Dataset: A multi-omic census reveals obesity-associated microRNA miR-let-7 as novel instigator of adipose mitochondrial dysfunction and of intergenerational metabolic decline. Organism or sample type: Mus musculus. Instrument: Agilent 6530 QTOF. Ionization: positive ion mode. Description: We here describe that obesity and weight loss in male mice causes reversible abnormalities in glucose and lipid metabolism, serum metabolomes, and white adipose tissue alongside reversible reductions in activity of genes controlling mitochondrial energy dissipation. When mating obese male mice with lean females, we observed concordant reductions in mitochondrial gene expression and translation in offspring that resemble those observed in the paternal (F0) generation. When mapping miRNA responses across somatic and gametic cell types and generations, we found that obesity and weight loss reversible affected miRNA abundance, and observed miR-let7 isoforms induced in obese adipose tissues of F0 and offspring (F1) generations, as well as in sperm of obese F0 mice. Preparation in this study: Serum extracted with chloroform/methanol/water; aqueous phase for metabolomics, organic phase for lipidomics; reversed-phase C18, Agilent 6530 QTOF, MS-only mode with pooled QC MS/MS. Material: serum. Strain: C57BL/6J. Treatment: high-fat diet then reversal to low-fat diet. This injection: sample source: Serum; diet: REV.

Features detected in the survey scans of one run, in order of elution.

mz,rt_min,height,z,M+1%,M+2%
999.684,9.30,7.7e2,1,74,-
514.873,9.30,7.6e2,-,-,-
509.288,9.30,7.1e2,-,-,-
340.357,9.30,1.8e3,-,-,-
158.963,9.30,1.8e3,-,-,-
766.519,9.30,7.4e2,-,-,-
106.952,9.30,7.0e2,-,-,-
362.924,9.31,1.7e3,-,-,-
422.327,9.31,1.0e3,-,-,-
722.500,9.31,9.8e2,-,-,-
294.938,9.31,8.0e2,-,-,-
838.826,9.31,7.1e2,-,-,-
426.309,9.31,9.4e2,-,-,-
957.676,9.31,7.4e2,-,-,-
417.296,9.32,1.8e3,-,-,-
480.229,9.32,1.2e3,-,-,-
145.112,9.32,1.0e3,-,-,-
304.298,9.32,7.2e2,-,-,-
195.121,9.32,6.9e2,-,-,-
114.069,9.32,1.1e3,-,-,-
257.305,9.32,6.9e2,-,-,-
447.345,9.33,1.6e3,-,-,-
999.691,9.33,9.5e2,-,-,-
923.015,9.33,7.3e2,-,-,-
273.169,9.33,7.1e2,-,-,-
352.338,9.34,1.0e3,-,-,-
922.999,9.34,1.2e3,-,-,-
284.328,9.34,8.3e2,-,-,-
446.882,9.34,8.3e2,-,-,-
860.610,9.35,2.0e3,-,-,-
480.236,9.35,1.2e3,-,-,-
167.034,9.35,7.0e2,-,-,-
899.433,9.35,1.4e3,-,-,-
702.862,9.35,8.9e2,-,-,-
685.427,9.35,7.1e2,-,-,-
327.188,9.36,8.3e2,-,-,-
501.159,9.37,1.6e3,-,-,-
422.323,9.37,1.4e3,-,-,-
894.480,9.37,7.5e2,-,-,-
766.531,9.37,8.3e2,-,-,-
242.922,9.38,1.3e3,-,-,-
273.165,9.38,8.3e2,-,-,-
276.163,9.38,8.2e2,-,-,-
135.000,9.39,8.1e2,-,-,-
121.140,9.39,9.9e2,-,-,-
145.077,9.40,1.9e3,-,-,-
360.341,9.40,8.2e2,-,-,-
435.333,9.40,7.6e2,-,-,-
1000.688,9.40,6.9e2,-,-,-
362.927,9.40,1.6e3,-,-,-
471.274,9.40,1.0e3,-,-,-
104.107,9.41,1.9e3,-,-,-
430.916,9.41,1.0e3,-,-,-
145.079,9.42,1.9e3,-,-,-
447.349,9.42,1.3e3,-,-,-
275.165,9.43,3.2e3,1,29,-
923.018,9.43,9.2e2,-,-,-
273.170,9.43,8.0e2,-,-,-
471.283,9.43,8.3e2,-,-,-
443.308,9.45,1.4e3,-,-,-
147.983,9.45,1.1e3,-,-,-
182.190,9.45,1.0e3,-,-,-
227.127,9.45,1.4e3,-,-,-
501.166,9.45,1.4e3,-,-,-
1013.673,9.45,1.0e3,1,55,40
239.150,9.45,6.9e2,-,-,-
459.274,9.46,1.5e3,-,-,-
915.413,9.46,1.1e3,-,-,-
114.067,9.46,1.0e3,-,-,-
178.123,9.46,1.6e3,-,-,-
899.440,9.46,1.2e3,1,70,51
997.695,9.46,1.0e3,-,-,-
405.299,9.48,9.1e2,-,-,-
306.895,9.49,8.5e2,-,-,-
147.979,9.50,1.2e3,-,-,-
140.068,9.50,9.3e2,-,-,-
143.031,9.50,1.6e3,-,-,-
147.951,9.51,1.9e3,-,-,-
217.104,9.51,1.5e3,-,-,-
86.948,9.51,8.7e2,-,-,-
127.973,9.51,8.9e2,-,-,-
102.961,9.51,8.6e2,-,-,-
201.981,9.51,7.5e2,-,-,-
211.949,9.51,7.2e2,-,-,-
124.964,9.52,2.8e3,-,-,-
85.941,9.52,1.7e3,-,-,-
190.978,9.52,1.3e3,-,-,-
228.265,9.52,9.5e2,-,-,-
141.992,9.52,9.4e2,-,-,-
211.945,9.52,9.3e2,-,-,-
562.262,9.52,7.1e2,-,-,-
69.994,9.52,3.7e3,-,-,-
91.008,9.52,3.5e3,-,-,-
279.150,9.52,2.5e3,-,-,-
280.150,9.52,1.1e3,2,39,-
149.951,9.52,8.9e2,-,-,-
147.077,9.52,8.7e2,-,-,-
114.954,9.52,8.0e2,-,-,-
100.959,9.53,3.6e3,-,-,-
111.020,9.53,3.5e3,-,-,-
346.134,9.53,9.6e2,-,-,-
124.088,9.53,7.6e2,-,-,-
142.991,9.53,4.1e3,-,-,-
92.504,9.53,2.3e3,-,-,-
92.006,9.53,2.2e3,-,-,-
70.992,9.53,2.1e3,-,-,-
112.018,9.53,1.6e3,-,-,-
521.243,9.53,1.4e3,1,40,48
346.129,9.53,1.1e3,-,-,-
111.521,9.53,8.7e2,-,-,-
485.195,9.53,8.4e2,-,-,-
106.049,9.53,7.8e2,-,-,-
60.045,9.54,2.1e3,-,-,-
420.475,9.54,1.0e3,-,-,-
87.937,9.54,8.7e2,-,-,-
443.303,9.54,1.3e3,-,-,-
334.915,9.54,8.7e2,-,-,-
318.850,9.54,8.2e2,-,-,-
279.651,9.54,7.5e2,-,-,-
397.236,9.54,7.4e2,-,-,-
173.077,9.54,7.3e2,-,-,-
860.607,9.55,3.2e3,1,31,-
352.341,9.55,1.1e3,-,-,-
332.917,9.55,1.0e3,-,-,-
334.911,9.55,9.6e2,-,-,-
293.886,9.56,3.1e3,1,14,34
523.241,9.56,8.2e2,-,-,-
128.018,9.56,8.0e2,-,-,-
291.890,9.56,4.0e3,-,-,-
250.862,9.56,1.3e3,-,-,-
503.270,9.56,1.1e3,-,-,-
873.620,9.56,7.4e2,-,-,-
121.139,9.57,1.2e3,-,-,-
147.950,9.57,1.2e3,-,-,-
252.858,9.57,1.1e3,-,-,-
100.187,9.57,8.6e2,-,-,-
421.850,9.57,7.1e2,-,-,-
223.989,9.58,2.6e3,-,-,-
279.152,9.58,1.4e3,-,-,-
112.016,9.58,1.2e3,-,-,-
270.165,9.58,9.3e2,-,-,-
275.914,9.58,1.8e3,-,-,-
270.163,9.58,8.3e2,-,-,-
151.035,9.59,2.8e3,-,-,-
110.010,9.59,2.6e3,-,-,-
273.917,9.59,2.9e3,-,-,-
232.892,9.59,1.7e3,-,-,-
234.885,9.59,8.1e2,-,-,-
255.942,9.60,1.7e3,-,-,-
173.081,9.60,8.8e2,-,-,-
214.917,9.61,1.6e3,-,-,-
126.984,9.61,1.3e3,-,-,-
152.949,9.61,9.5e2,-,-,-
169.046,9.61,7.9e2,-,-,-
129.977,9.61,7.5e2,-,-,-
289.891,9.61,2.3e3,1,30,-
88.510,9.61,7.7e2,-,-,-
181.989,9.62,1.6e3,-,-,-
419.847,9.62,7.6e2,-,-,-
140.962,9.62,3.2e3,-,-,-
145.981,9.62,2.2e3,-,-,-
248.863,9.62,9.0e2,-,-,-
272.916,9.62,7.3e2,-,-,-
271.917,9.64,4.3e3,-,-,-
143.030,9.64,1.3e3,-,-,-
286.895,9.64,1.1e3,-,-,-
118.085,9.65,1.0e3,-,-,-
89.010,9.65,1.0e3,-,-,-
272.910,9.65,9.8e2,-,-,-
230.891,9.66,2.9e3,-,-,-
417.843,9.66,9.0e2,-,-,-
133.973,9.66,1.2e3,-,-,-
159.970,9.67,1.4e3,-,-,-
185.991,9.67,8.7e2,-,-,-
100.932,9.67,1.1e3,-,-,-
200.994,9.68,1.3e3,-,-,-
122.053,9.68,1.7e3,-,-,-
295.887,9.68,1.1e3,-,-,-
272.911,9.68,1.0e3,-,-,-
417.850,9.68,7.7e2,-,-,-
149.952,9.69,1.4e3,-,-,-
285.894,9.69,1.8e3,-,-,-
145.971,9.69,1.3e3,-,-,-
109.946,9.70,2.0e3,-,-,-
318.794,9.70,8.1e2,-,-,-
150.987,9.70,7.1e2,-,-,-
56.943,9.70,1.6e3,-,-,-
131.929,9.70,7.6e2,-,-,-
186.977,9.71,2.3e3,-,-,-
95.951,9.71,9.7e2,-,-,-
328.915,9.72,1.7e3,-,-,-
230.889,9.72,1.7e3,-,-,-
190.979,9.72,8.6e2,-,-,-
180.990,9.72,2.9e3,-,-,-
90.008,9.73,3.0e3,-,-,-
89.610,9.73,8.0e2,-,-,-
88.510,9.74,2.6e3,-,-,-
190.975,9.74,8.0e2,-,-,-
140.990,9.74,9.8e2,-,-,-
318.887,9.76,1.8e3,-,-,-
277.862,9.77,2.5e3,-,-,-
279.860,9.77,1.1e3,-,-,-
156.967,9.77,9.8e2,-,-,-
236.834,9.77,7.2e2,-,-,-
90.904,9.77,1.2e3,-,-,-
170.960,9.77,1.2e3,-,-,-
310.856,9.77,1.2e3,-,-,-
95.967,9.77,9.2e2,-,-,-
147.981,9.77,8.9e2,-,-,-
924.014,9.77,7.7e2,-,-,-
133.928,9.78,3.3e3,-,-,-
170.962,9.78,1.1e3,-,-,-
320.883,9.78,9.9e2,-,-,-
294.863,9.78,9.3e2,-,-,-
118.909,9.78,8.7e2,-,-,-
108.962,9.78,2.0e3,-,-,-
178.992,9.78,9.8e2,-,-,-
171.989,9.78,7.8e2,-,-,-
100.935,9.79,1.1e3,-,-,-
67.935,9.79,7.1e2,-,-,-
68.994,9.80,3.5e3,-,-,-
258.886,9.80,1.7e3,-,-,-
140.991,9.80,1.0e3,-,-,-
289.891,9.80,8.9e2,-,-,-
441.294,9.80,8.8e2,-,-,-
259.894,9.80,8.1e2,-,-,-
241.884,9.80,2.4e3,-,-,-
304.892,9.80,1.1e3,-,-,-
282.909,9.81,1.6e3,-,-,-
89.010,9.81,8.7e2,-,-,-
186.974,9.82,2.2e3,-,-,-
180.988,9.82,1.7e3,-,-,-
100.156,9.82,8.8e2,-,-,-
272.904,9.82,7.0e2,-,-,-
441.299,9.83,8.5e2,1,34,-
183.131,9.84,8.2e2,-,-,-
181.987,9.84,8.1e2,-,-,-
186.977,9.84,1.8e3,-,-,-
285.897,9.84,1.2e3,-,-,-
304.892,9.85,1.1e3,-,-,-
121.170,9.85,8.3e2,-,-,-
149.951,9.86,1.2e3,-,-,-
230.892,9.87,9.4e2,-,-,-
110.014,9.88,1.3e3,-,-,-
100.933,9.88,1.3e3,-,-,-
223.994,9.89,1.1e3,-,-,-
230.888,9.89,1.1e3,-,-,-
179.988,9.90,7.2e2,-,-,-
199.985,9.90,1.5e3,-,-,-
98.967,9.93,7.4e2,-,-,-
149.952,9.94,9.4e2,-,-,-
178.989,9.96,7.4e2,-,-,-
110.014,9.96,1.3e3,-,-,-
304.891,9.96,8.5e2,-,-,-
183.986,9.97,1.7e3,-,-,-
100.935,9.97,8.8e2,-,-,-
105.957,9.98,7.0e2,-,-,-
109.944,9.98,9.9e2,-,-,-
172.956,9.98,7.0e2,-,-,-
181.988,9.99,7.4e2,-,-,-
